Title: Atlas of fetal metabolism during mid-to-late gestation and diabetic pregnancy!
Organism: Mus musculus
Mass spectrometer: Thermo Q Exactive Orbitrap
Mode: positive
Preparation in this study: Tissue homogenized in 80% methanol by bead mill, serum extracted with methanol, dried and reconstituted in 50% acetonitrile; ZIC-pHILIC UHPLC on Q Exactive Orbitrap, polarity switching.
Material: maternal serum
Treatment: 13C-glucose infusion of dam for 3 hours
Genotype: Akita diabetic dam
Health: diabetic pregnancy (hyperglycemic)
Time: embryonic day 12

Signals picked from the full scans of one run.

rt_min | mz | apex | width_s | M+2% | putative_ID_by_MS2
5.90 | 327.1570 | 1.2e6 | 29 | 4 |
5.90 | 189.1227 | 7.8e5 | 22 | - |
5.96 | 116.0706 | 8.1e7 | 26 | 1 |
5.96 | 117.0738 | 6.0e6 | 26 | 5 |
5.96 | 231.1331 | 1.1e6 | 22 | 3 | C10H19N2O4+
5.96 | 70.0657 | 5.2e5 | 19 | - |
6.01 | 115.0503 | 1.5e6 | 29 | 5 |
6.01 | 116.0836 | 1.1e6 | 26 | 104 |
6.01 | 248.1231 | 8.2e5 | 22 | - |
6.01 | 116.0748 | 6.6e5 | 26 | 54 |
6.01 | 116.0739 | 6.0e5 | 26 | 59 |
6.01 | 970.5864 | 4.2e5 | 39 | - |
6.06 | 116.0572 | 8.5e5 | 26 | - |
6.06 | 116.0383 | 6.4e5 | 26 | - |
6.06 | 970.4748 | 4.5e5 | 32 | - |
6.11 | 133.0605 | 5.7e6 | 29 | 1 |
6.11 | 136.0753 | 5.1e5 | 26 | - | C8H10NO+
6.17 | 162.1119 | 2.9e7 | 13 | - |
6.17 | 182.0807 | 7.9e6 | 26 | - | Tyrosine, C9H11NO3 [M+H]+
6.17 | 116.1044 | 5.3e5 | 19 | - |
6.17 | 165.0541 | 5.2e5 | 23 | - |
6.17 | 146.0808 | 4.4e5 | 26 | - |
6.17 | 155.0423 | 4.4e5 | 26 | - |
6.22 | 122.0810 | 2.8e6 | 23 | - |
6.28 | 160.1328 | 2.9e7 | 23 | 1 |
6.28 | 234.0763 | 7.1e5 | 58 | - |
6.33 | 175.1072 | 8.0e6 | 13 | 1 |
6.33 | 146.1172 | 8.5e5 | 20 | - | C7H16NO2+
6.33 | 166.0527 | 7.3e5 | 20 | 5 |
6.33 | 203.1385 | 6.8e5 | 20 | - |
6.38 | 191.1021 | 1.3e6 | 48 | - | C7H15N2O4+
6.38 | 197.0891 | 5.5e5 | 19 | - |
6.49 | 104.0708 | 4.4e6 | 16 | 1 |
6.71 | 241.1288 | 1.2e6 | 22 | - | Anserine, C10H16N4O3 [M+H]+
6.71 | 284.1330 | 1.0e6 | 22 | 20 | C10H22NO8+
6.71 | 205.0678 | 8.0e5 | 22 | - |
6.77 | 194.0841 | 4.6e5 | 131 | - |
6.82 | 288.1374 | 2.8e6 | 19 | 2 |
6.82 | 159.0509 | 2.4e6 | 12 | - |
6.82 | 163.0596 | 2.4e6 | 15 | 7 |
6.82 | 183.0859 | 2.2e6 | 16 | 4 |
6.82 | 285.1275 | 8.2e5 | 19 | - |
6.82 | 254.1136 | 6.7e5 | 19 | - |
6.82 | 302.0698 | 6.3e5 | 12 | - |
6.82 | 200.1121 | 6.1e5 | 16 | - |
6.86 | 198.0967 | 3.9e7 | 15 | 10 |
6.86 | 282.1173 | 6.8e6 | 19 | 14 | C10H20NO8+
6.86 | 180.0861 | 4.0e6 | 42 | 11 |
6.86 | 201.1067 | 3.7e6 | 19 | 22 |
6.86 | 252.1069 | 3.1e6 | 19 | - |
6.86 | 713.0643 | 2.2e6 | 15 | 78 |
6.86 | 711.0673 | 1.7e6 | 15 | - |
6.86 | 258.1270 | 1.4e6 | 19 | 8 |
6.86 | 255.1169 | 1.1e6 | 19 | 25 |
6.86 | 253.1103 | 9.9e5 | 19 | - |
6.86 | 181.0327 | 9.3e5 | 18 | - |
6.86 | 717.0585 | 9.3e5 | 15 | 40 |
6.86 | 134.0809 | 9.3e5 | 22 | - |
6.86 | 709.0702 | 8.5e5 | 15 | - |
6.86 | 145.0491 | 7.0e5 | 19 | - |
6.86 | 148.0964 | 6.1e5 | 22 | - |
6.86 | 142.0471 | 5.3e5 | 15 | - |
6.86 | 239.1382 | 5.3e5 | 54 | - |
6.86 | 162.0756 | 4.3e5 | 42 | - |
6.92 | 212.0944 | 3.3e7 | 31 | 5 | C7H18NO4S+
6.92 | 249.1073 | 9.5e6 | 34 | 1 | C9H17N2O6+
6.92 | 204.1168 | 7.2e6 | 27 | 1 |
6.92 | 300.1278 | 2.3e6 | 15 | 11 |
6.92 | 158.1535 | 1.2e6 | 25 | - |
6.92 | 304.0991 | 8.6e5 | 15 | 16 |
6.96 | 120.0654 | 6.8e7 | 21 | 1 | C4H10NO3+
6.96 | 102.0551 | 4.0e6 | 21 | - |
6.96 | 121.0687 | 2.9e6 | 21 | - |
6.96 | 205.0813 | 1.4e6 | 18 | - |
6.96 | 74.0605 | 1.4e6 | 21 | - |
6.96 | 235.0917 | 8.6e5 | 34 | - |
6.96 | 306.1476 | 4.7e5 | 21 | - |
6.96 | 331.1520 | 4.6e5 | 15 | - |
7.02 | 171.1123 | 1.4e6 | 330 | - | C8H15N2O2+
7.02 | 120.0794 | 7.2e5 | 30 | - |
7.02 | 156.0541 | 5.4e5 | 21 | - |
7.02 | 367.1332 | 4.5e5 | 21 | - |
7.07 | 318.1284 | 1.2e6 | 21 | 18 |
7.07 | 156.0968 | 7.0e5 | 9 | - |
7.07 | 324.1484 | 5.1e5 | 18 | - |
7.07 | 219.0467 | 4.7e5 | 18 | 13 |
7.07 | 502.1428 | 4.2e5 | 15 | - |
7.12 | 156.0763 | 6.8e7 | 21 | - | C6H9N3O2 [M+H]+
7.12 | 110.0713 | 3.1e6 | 21 | - | C5H8N3+
7.12 | 90.0552 | 2.9e6 | 9 | - |
7.12 | 383.0851 | 1.7e6 | 18 | 4 |
7.12 | 157.0735 | 6.9e5 | 21 | - |
7.12 | 244.0783 | 4.6e5 | 24 | 18 |
7.17 | 258.1092 | 1.1e7 | 18 | 1 | C8H21NO6P+
7.17 | 203.0520 | 7.4e6 | 33 | 14 |
7.17 | 209.0721 | 3.2e6 | 24 | - |
7.17 | 206.0621 | 8.7e5 | 30 | - |
7.17 | 156.0560 | 5.8e5 | 21 | - |
7.17 | 219.0258 | 5.2e5 | 33 | 17 |
7.22 | 132.0662 | 2.0e7 | 15 | 1 |
7.22 | 284.0788 | 2.4e6 | 18 | 14 | C9H18NO7S+
7.22 | 186.1062 | 1.0e6 | 51 | - |
7.22 | 290.0988 | 9.8e5 | 18 | - |
7.22 | 383.1142 | 5.1e5 | 27 | - |
7.22 | 389.1345 | 4.6e5 | 24 | - |
7.27 | 270.1173 | 2.5e6 | 18 | - |
7.27 | 132.0356 | 1.6e6 | 24 | - |
7.27 | 276.1374 | 1.2e6 | 18 | 9 |
7.27 | 273.1273 | 9.5e5 | 18 | 26 |
7.27 | 271.1206 | 8.1e5 | 18 | - |
7.27 | 132.0618 | 7.1e5 | 27 | - |
7.27 | 272.1240 | 5.8e5 | 18 | - |
7.32 | 90.0552 | 2.0e7 | 15 | 7 |
7.32 | 309.1279 | 5.7e6 | 21 | 27 |
7.32 | 93.0653 | 4.6e6 | 18 | - |
7.32 | 132.0925 | 2.5e6 | 21 | - |
7.32 | 315.1480 | 2.4e6 | 21 | 10 |
7.32 | 91.0586 | 2.2e6 | 12 | - |
7.32 | 132.1171 | 2.2e6 | 18 | - |
7.32 | 132.0710 | 1.5e6 | 18 | - |
7.32 | 312.1380 | 1.2e6 | 21 | - |
7.32 | 132.0805 | 1.2e6 | 21 | - |
7.32 | 132.0831 | 6.9e5 | 18 | - |
7.32 | 313.1417 | 5.5e5 | 30 | - |
7.36 | 132.0763 | 2.2e8 | 18 | 1 |
7.36 | 133.0735 | 2.3e6 | 21 | - |
7.36 | 215.0689 | 1.4e6 | 17 | 5 |
7.36 | 230.0949 | 9.0e5 | 24 | - | Ergothioneine, C9H15N3O2S [M+H]+
7.36 | 307.1123 | 4.9e5 | 21 | - |
7.36 | 387.0342 | 4.4e5 | 12 | - |
7.42 | 126.0218 | 1.1e7 | 21 | 4 |
7.42 | 133.0602 | 2.4e6 | 9 | - |
7.42 | 147.0939 | 1.5e6 | 24 | 10 |
7.42 | 251.0356 | 1.5e6 | 24 | - |
7.42 | 84.0447 | 8.9e5 | 12 | - |
7.42 | 143.0482 | 8.6e5 | 21 | - |
7.46 | 147.0759 | 2.4e8 | 15 | 10 |
7.46 | 130.0497 | 3.3e7 | 15 | 12 |
7.46 | 348.0689 | 1.2e6 | 24 | - |
7.51 | 147.0558 | 2.8e6 | 21 | - |
7.51 | 147.0292 | 1.9e6 | 18 | 8 |
7.51 | 147.0821 | 1.5e6 | 24 | - |
7.51 | 101.0711 | 6.0e5 | 24 | 11 | C4H9N2O+
7.51 | 147.0838 | 5.1e5 | 21 | - |
7.56 | 150.0859 | 8.3e6 | 21 | 2 |
7.56 | 147.0955 | 2.7e6 | 21 | 9 |
7.56 | 147.1222 | 2.5e6 | 12 | 9 |
7.56 | 133.0798 | 2.4e6 | 9 | - |
7.56 | 148.0732 | 2.1e6 | 18 | 11 |
7.56 | 147.0277 | 1.8e6 | 24 | 9 |
7.56 | 190.1180 | 1.7e6 | 24 | - |
7.56 | 169.0578 | 8.3e5 | 15 | - |
7.56 | 147.0522 | 7.5e5 | 12 | - |
7.56 | 293.1444 | 7.1e5 | 18 | 20 |
7.56 | 147.0682 | 6.9e5 | 27 | - |
7.56 | 147.0998 | 6.3e5 | 24 | - |
7.56 | 147.0871 | 4.5e5 | 21 | - |
7.62 | 133.0603 | 5.7e6 | 18 | - |
7.62 | 147.0698 | 1.8e6 | 24 | - |
7.62 | 147.0808 | 1.2e6 | 21 | - |
7.62 | 147.0640 | 6.7e5 | 21 | 37 |
7.62 | 147.0893 | 4.8e5 | 21 | - |
7.66 | 177.0865 | 1.3e6 | 15 | - |
7.71 | 446.1853 | 2.7e6 | 18 | 4 |
7.71 | 363.1496 | 6.6e5 | 12 | - |
7.76 | 134.0445 | 9.6e5 | 20 | - |
7.81 | 217.0814 | 1.3e7 | 14 | 1 | C8H13N2O5+
7.81 | 511.1068 | 1.1e6 | 17 | 21 |
7.81 | 227.1132 | 8.7e5 | 20 | - |
7.81 | 189.0865 | 5.1e5 | 17 | - |
7.81 | 190.0705 | 4.9e5 | 15 | - |
7.81 | 517.1268 | 4.5e5 | 17 | - |
7.86 | 288.0741 | 1.7e6 | 24 | 17 |
7.86 | 599.6129 | 1.4e6 | 21 | - |
7.86 | 898.9159 | 6.7e5 | 21 | - |
7.90 | 293.0411 | 1.5e6 | 24 | - |
7.90 | 293.2259 | 9.4e5 | 12 | - |
7.90 | 330.9770 | 7.6e5 | 24 | - |
7.90 | 390.0805 | 7.1e5 | 18 | - |
7.90 | 331.1989 | 5.4e5 | 12 | - |
7.95 | 293.0968 | 2.3e8 | 21 | 2 | EDTA, C10H16N2O8 [M+H]+
7.95 | 331.0437 | 1.2e8 | 18 | 2 |
7.95 | 315.0663 | 7.3e7 | 21 | 13 |
7.95 | 372.0702 | 1.1e7 | 21 | 2 |
7.95 | 645.1028 | 1.0e7 | 15 | 17 |
7.95 | 661.0803 | 9.3e6 | 15 | 6 |
7.95 | 496.0620 | 3.1e6 | 15 | - |
7.95 | 349.0542 | 2.8e6 | 18 | - |
7.95 | 629.1254 | 2.6e6 | 18 | 34 |
7.95 | 335.0363 | 2.5e6 | 18 | - |
7.95 | 488.0733 | 2.2e6 | 15 | - |
7.95 | 106.0500 | 1.7e6 | 18 | - |
7.95 | 160.0600 | 1.5e6 | 21 | - |
7.95 | 186.5389 | 1.4e6 | 18 | - |
7.95 | 653.0916 | 8.6e5 | 15 | - |
7.95 | 436.0860 | 8.1e5 | 15 | - |
7.95 | 975.1397 | 7.3e5 | 15 | 30 |
7.95 | 959.1620 | 5.6e5 | 15 | 40 |
7.95 | 73.4529 | 5.0e5 | 15 | - |
7.95 | 645.6039 | 4.7e5 | 15 | - |
7.95 | 665.0723 | 4.3e5 | 15 | 21 |
7.95 | 102.0543 | 4.3e5 | 21 | - |
7.95 | 73.2735 | 4.2e5 | 21 | - |
8.01 | 148.0600 | 1.2e6 | 19 | - | glutamic acid, C5H9NO4 [M+H]+
8.01 | 498.0570 | 1.1e6 | 19 | - |
8.01 | 293.2338 | 8.3e5 | 21 | - |
8.06 | 499.0574 | 2.4e6 | 16 | - |
8.06 | 497.0547 | 1.0e6 | 16 | - |
8.06 | 293.1561 | 6.0e5 | 16 | - |
8.06 | 292.9691 | 5.6e5 | 16 | - |
8.11 | 184.0729 | 1.9e6 | 22 | - | C5H15NO4P+
8.11 | 257.0609 | 5.8e5 | 22 | 18 |
8.17 | 176.1026 | 2.3e7 | 19 | 3 | Citrulline, C6H13N3O3 [M+H]+
8.17 | 235.0918 | 1.6e7 | 22 | 1 |
8.17 | 159.0761 | 3.2e6 | 19 | 3 |
8.17 | 162.0757 | 9.2e5 | 19 | 30 |
8.17 | 104.0708 | 6.5e5 | 25 | - |
8.17 | 346.0083 | 5.7e5 | 22 | - |
8.22 | 118.0611 | 4.7e5 | 19 | - |
8.28 | 355.0101 | 1.3e6 | 19 | 53 |
8.28 | 317.0549 | 5.9e5 | 22 | - |
8.28 | 359.0057 | 4.5e5 | 22 | - |
8.37 | 173.0207 | 4.5e5 | 19 | - |
8.43 | 276.1182 | 1.8e6 | 16 | 13 | C10H18N3O6+
8.43 | 350.0141 | 1.8e6 | 19 | - |
8.43 | 307.1126 | 5.1e5 | 35 | - |
8.48 | 349.0165 | 1.7e6 | 19 | - |
8.48 | 351.0109 | 5.5e5 | 19 | 14 |
8.48 | 192.0321 | 5.2e5 | 19 | 6 |
8.54 | 241.0306 | 2.0e6 | 16 | 9 | Cystine, C6H12N2O4S2 [M+H]+
8.59 | 176.0663 | 4.5e5 | 20 | - |
8.65 | 372.1891 | 7.6e5 | 29 | - |
8.75 | 104.0708 | 7.6e5 | 41 | - |
8.75 | 309.1647 | 4.8e5 | 19 | 15 |
8.81 | 315.0784 | 8.1e6 | 57 | 2 |
9.07 | 192.0497 | 1.4e6 | 16 | - |
9.07 | 526.9970 | 8.5e5 | 16 | - |
9.12 | 429.0203 | 4.5e6 | 22 | 2 |
9.12 | 293.1506 | 1.2e6 | 19 | - |
9.18 | 413.0429 | 1.6e6 | 38 | 13 |
9.34 | 331.0437 | 8.9e7 | 28 | 2 |
9.34 | 372.0701 | 8.2e6 | 25 | 2 |
9.34 | 661.0803 | 4.8e6 | 22 | 6 |
9.34 | 349.0542 | 1.9e6 | 25 | - |
9.34 | 335.0364 | 1.9e6 | 25 | - |
9.34 | 496.0621 | 1.4e6 | 16 | - |
9.34 | 186.5390 | 6.7e5 | 25 | - |
9.34 | 390.0803 | 5.2e5 | 28 | - |
9.39 | 488.0733 | 1.4e6 | 21 | - |
9.39 | 331.0362 | 1.4e6 | 22 | - |
9.39 | 292.9692 | 1.0e6 | 18 | - |
9.39 | 337.1707 | 9.2e5 | 19 | - |
9.39 | 292.9589 | 7.6e5 | 12 | - |
9.39 | 309.1650 | 6.9e5 | 19 | - |
9.39 | 293.1292 | 5.6e5 | 9 | - |
9.39 | 293.0598 | 5.6e5 | 9 | - |
9.39 | 975.1390 | 5.2e5 | 21 | 24 |
9.39 | 653.0911 | 4.9e5 | 16 | - |
9.44 | 645.1029 | 1.1e7 | 24 | 19 |
9.44 | 71.6776 | 5.8e5 | 21 | - |
9.44 | 645.6038 | 5.6e5 | 18 | - |
9.44 | 315.2201 | 5.3e5 | 21 | - |
9.49 | 629.1254 | 1.7e7 | 18 | 34 |
9.49 | 315.0585 | 3.0e6 | 15 | - |
9.49 | 943.1845 | 1.6e6 | 15 | 70 |
9.49 | 315.0472 | 1.6e6 | 21 | - |
9.49 | 315.0070 | 1.5e6 | 30 | - |
9.49 | 959.1621 | 1.3e6 | 21 | 45 |
9.49 | 637.1142 | 1.3e6 | 12 | - |
9.49 | 315.1291 | 1.1e6 | 27 | - |
9.49 | 629.6265 | 8.9e5 | 12 | - |
9.49 | 630.6260 | 7.5e5 | 12 | - |
9.49 | 102.0543 | 7.3e5 | 25 | - |
9.49 | 315.1203 | 5.7e5 | 12 | - |
9.54 | 315.0661 | 2.0e8 | 24 | 13 |
9.54 | 104.1071 | 6.4e6 | 15 | - |
9.54 | 132.0653 | 1.1e6 | 18 | - | C5H10NO3+
9.54 | 378.9870 | 8.0e5 | 18 | - |
9.59 | 293.1539 | 4.7e6 | 37 | - |
9.59 | 293.0468 | 3.8e6 | 15 | - |
9.59 | 293.1336 | 1.5e6 | 18 | - |
9.59 | 293.0351 | 1.3e6 | 21 | - |
9.59 | 293.1239 | 8.4e5 | 24 | - |
9.59 | 293.1393 | 7.3e5 | 27 | - |
9.64 | 293.0968 | 7.4e8 | 24 | 2 | EDTA, C10H16N2O8 [M+H]+
9.64 | 607.1562 | 1.7e7 | 18 | 18 |
9.64 | 160.0600 | 4.1e6 | 27 | - | C6H10NO4+
9.64 | 623.1335 | 3.6e6 | 18 | 6 |
9.64 | 921.2159 | 1.6e6 | 15 | 49 |
9.64 | 73.2736 | 1.3e6 | 27 | - |
9.64 | 937.1931 | 5.3e5 | 15 | - |
9.69 | 293.1498 | 5.3e6 | 21 | - |
9.69 | 293.1141 | 4.5e6 | 24 | - |
9.69 | 293.1107 | 2.5e6 | 37 | - |
9.69 | 293.0748 | 2.1e6 | 27 | - |
9.69 | 293.1190 | 1.4e6 | 24 | - |
9.69 | 899.2460 | 9.7e5 | 18 | 30 |
9.69 | 429.9786 | 7.1e5 | 27 | - |
9.69 | 294.0426 | 4.8e5 | 27 | - |
9.74 | 293.0410 | 4.9e6 | 27 | - |
9.74 | 293.1455 | 1.6e6 | 37 | - |
9.74 | 293.1647 | 1.3e6 | 24 | - |
9.74 | 293.0236 | 9.5e5 | 24 | - |
9.74 | 722.0686 | 6.4e5 | 21 | - |
9.74 | 585.1871 | 6.3e5 | 18 | - | C20H33N4O16+
9.74 | 247.0918 | 4.9e5 | 30 | - |
9.79 | 293.2335 | 2.1e6 | 16 | - |
9.79 | 471.0051 | 2.1e6 | 30 | 15 |
9.79 | 293.1583 | 1.4e6 | 21 | - |
9.79 | 293.0295 | 1.1e6 | 30 | - |
9.79 | 293.1706 | 6.6e5 | 18 | - |
10.00 | 315.0782 | 1.1e7 | 29 | 2 |
10.00 | 203.1499 | 2.9e6 | 22 | - |
10.27 | 100.1123 | 1.9e6 | 33 | - | C6H14N+
10.27 | 367.1336 | 7.1e5 | 17 | - |
10.72 | 189.1594 | 7.6e5 | 17 | - | C9H21N2O2+
10.78 | 215.0155 | 5.6e6 | 17 | 7 |
10.78 | 210.0604 | 2.8e6 | 13 | 7 |
10.78 | 230.9895 | 5.7e5 | 17 | 7 |
10.78 | 407.0417 | 4.2e5 | 13 | 18 |
10.89 | 191.1386 | 9.6e5 | 20 | 1 |
11.00 | 133.0969 | 5.8e6 | 24 | 2 |
11.00 | 116.0706 | 1.4e6 | 24 | 1 | C5H9NO2 [M+H]+
11.00 | 115.0867 | 5.3e5 | 24 | 2 |
11.00 | 134.1002 | 5.1e5 | 24 | - |
11.41 | 161.1280 | 4.0e6 | 21 | - | N-Methyllysine, C7H16N2O2 [M+H]+
11.53 | 177.1018 | 5.8e5 | 35 | - |
11.53 | 160.0753 | 4.9e5 | 42 | - |
11.94 | 137.0707 | 1.1e6 | 27 | - |
12.11 | 147.1123 | 5.6e7 | 24 | 1 |
12.11 | 130.0860 | 3.5e6 | 24 | 1 | C6H12NO2+
12.11 | 293.2171 | 2.8e6 | 20 | 1 |
12.11 | 169.0942 | 2.3e6 | 27 | - |
12.11 | 358.1992 | 1.7e6 | 24 | 5 |
12.11 | 315.1990 | 5.6e5 | 20 | - |
12.16 | 147.0918 | 4.9e5 | 13 | - |
12.16 | 147.1587 | 4.2e5 | 13 | - |
12.61 | 175.1185 | 4.2e7 | 27 | 1 |
12.61 | 197.1004 | 8.1e5 | 23 | - | Arginine, C6H14N4O2 [M+Na]+
12.67 | 176.1160 | 5.9e5 | 27 | - |
13.06 | 189.1341 | 4.7e6 | 24 | - | Homoarginine, C7H16N4O2 [M+H]+
13.94 | 104.0708 | 4.9e5 | 214 | - |
16.57 | 128.9916 | 4.9e5 | 23 | - |
16.62 | 128.9532 | 5.6e7 | 23 | 1 |
16.62 | 168.9454 | 3.0e7 | 23 | 1 |
16.62 | 234.9170 | 1.6e7 | 19 | 1 |
16.62 | 296.9171 | 1.1e7 | 23 | 2 |
16.62 | 274.9093 | 8.7e6 | 19 | 2 |
16.62 | 318.8989 | 7.5e6 | 19 | 2 |
16.62 | 380.8990 | 5.4e6 | 19 | 2 |
16.62 | 274.9351 | 4.3e6 | 23 | 2 |
16.62 | 526.8815 | 3.9e6 | 19 | 4 |
16.62 | 358.9171 | 3.7e6 | 23 | 3 |
16.62 | 212.9352 | 3.5e6 | 23 | 1 |
16.62 | 340.8807 | 3.4e6 | 19 | 2 |
16.62 | 402.8810 | 2.7e6 | 19 | 3 |
16.62 | 464.8812 | 2.5e6 | 19 | 3 |
16.62 | 252.9274 | 2.2e6 | 19 | - |
16.62 | 548.8633 | 2.2e6 | 19 | 3 |
16.62 | 486.8630 | 1.8e6 | 19 | 3 |
16.62 | 632.8453 | 1.6e6 | 19 | 4 |
16.62 | 610.8635 | 1.4e6 | 19 | 4 |
16.62 | 380.8733 | 1.4e6 | 19 | - |
16.62 | 424.8630 | 1.4e6 | 19 | 3 |
16.62 | 442.8993 | 1.3e6 | 19 | 4 |
16.62 | 716.8272 | 1.2e6 | 19 | - |
16.62 | 570.8451 | 1.1e6 | 19 | 4 |
16.62 | 694.8454 | 1.0e6 | 19 | 6 |
16.62 | 446.8446 | 9.1e5 | 19 | - |
16.62 | 800.8095 | 8.0e5 | 19 | 4 |
16.62 | 654.8270 | 7.0e5 | 19 | - |
16.62 | 778.8275 | 5.8e5 | 19 | 7 |
16.62 | 208.9379 | 5.5e5 | 23 | - |
16.62 | 508.8450 | 5.4e5 | 16 | - |
16.62 | 884.7917 | 4.9e5 | 19 | - |
16.67 | 106.9716 | 2.4e6 | 26 | - |
16.73 | 648.8192 | 6.1e5 | 16 | - |
16.73 | 732.8010 | 4.3e5 | 16 | - |
16.78 | 250.8908 | 6.4e6 | 16 | 7 |
16.78 | 312.8908 | 3.9e6 | 16 | 6 |
16.78 | 78.9560 | 3.4e6 | 13 | - |
16.78 | 290.8831 | 3.1e6 | 16 | - |
16.78 | 334.8727 | 2.6e6 | 13 | 6 |
16.78 | 396.8729 | 1.9e6 | 16 | 6 |
16.78 | 542.8553 | 1.7e6 | 16 | 8 |
16.78 | 356.8544 | 1.2e6 | 16 | - |
16.78 | 374.8911 | 1.1e6 | 16 | - |
16.78 | 268.9013 | 9.6e5 | 16 | - |
16.78 | 480.8550 | 9.0e5 | 16 | - |
16.78 | 418.8549 | 8.7e5 | 16 | - |
16.78 | 564.8370 | 8.5e5 | 16 | - |
16.78 | 458.8730 | 6.4e5 | 16 | - |
16.78 | 502.8368 | 6.2e5 | 16 | - |
16.78 | 396.8470 | 6.2e5 | 16 | - |
16.78 | 626.8372 | 5.8e5 | 16 | - |
16.78 | 118.0862 | 5.1e5 | 385 | - | C5H12NO2+
16.78 | 128.9142 | 4.6e5 | 32 | - |
16.78 | 440.8367 | 4.4e5 | 16 | - |
16.78 | 710.8189 | 4.3e5 | 16 | - |
16.84 | 144.9270 | 3.2e7 | 22 | 8 |
